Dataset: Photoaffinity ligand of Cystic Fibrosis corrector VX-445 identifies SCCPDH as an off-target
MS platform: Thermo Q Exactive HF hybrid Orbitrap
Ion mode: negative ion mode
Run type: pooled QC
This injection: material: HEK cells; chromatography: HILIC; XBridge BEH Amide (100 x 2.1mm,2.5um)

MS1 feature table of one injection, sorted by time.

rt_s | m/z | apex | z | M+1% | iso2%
972 | 91.030 | 3.5e4 | - | - | -
973 | 90.010 | 6.1e4 | - | - | -
973 | 134.046 | 6.1e4 | - | - | -
973 | 116.928 | 7.2e4 | - | - | -
974 | 134.047 | 5.7e4 | - | - | -
974 | 91.030 | 3.4e4 | - | - | -
975 | 107.025 | 6.5e4 | - | - | -
975 | 90.010 | 5.8e4 | - | - | -
975 | 91.030 | 3.5e4 | - | - | -
976 | 109.040 | 5.1e4 | - | - | -
976 | 93.009 | 2.7e4 | - | - | -
976 | 91.030 | 3.8e4 | - | - | -
977 | 132.867 | 1.4e5 | - | - | -
977 | 89.024 | 1.7e5 | - | - | -
978 | 107.025 | 6.3e4 | - | - | -
978 | 90.010 | 6.8e4 | - | - | -
978 | 109.040 | 5.6e4 | - | - | -
978 | 95.025 | 3.9e4 | - | - | -
978 | 122.035 | 2.6e4 | - | - | -
978 | 130.040 | 2.3e4 | - | - | -
978 | 107.036 | 1.7e4 | - | - | -
978 | 120.056 | 1.6e4 | - | - | -
979 | 132.867 | 1.3e5 | - | - | -
979 | 104.025 | 4.9e4 | - | - | -
979 | 91.030 | 3.6e4 | - | - | -
979 | 116.928 | 7.1e4 | - | - | -
980 | 107.025 | 7.0e4 | - | - | -
980 | 91.030 | 3.7e4 | - | - | -
981 | 116.928 | 6.8e4 | - | - | -
981 | 90.010 | 5.9e4 | - | - | -
981 | 132.867 | 1.4e5 | - | - | -
983 | 116.928 | 7.2e4 | - | - | -
983 | 104.025 | 4.8e4 | - | - | -
983 | 132.867 | 1.5e5 | - | - | -
983 | 134.864 | 1.1e5 | - | - | -
983 | 134.046 | 6.6e4 | - | - | -
983 | 84.009 | 2.9e4 | - | - | -
984 | 91.030 | 3.4e4 | - | - | -
984 | 90.010 | 6.9e4 | - | - | -
984 | 116.928 | 6.9e4 | - | - | -
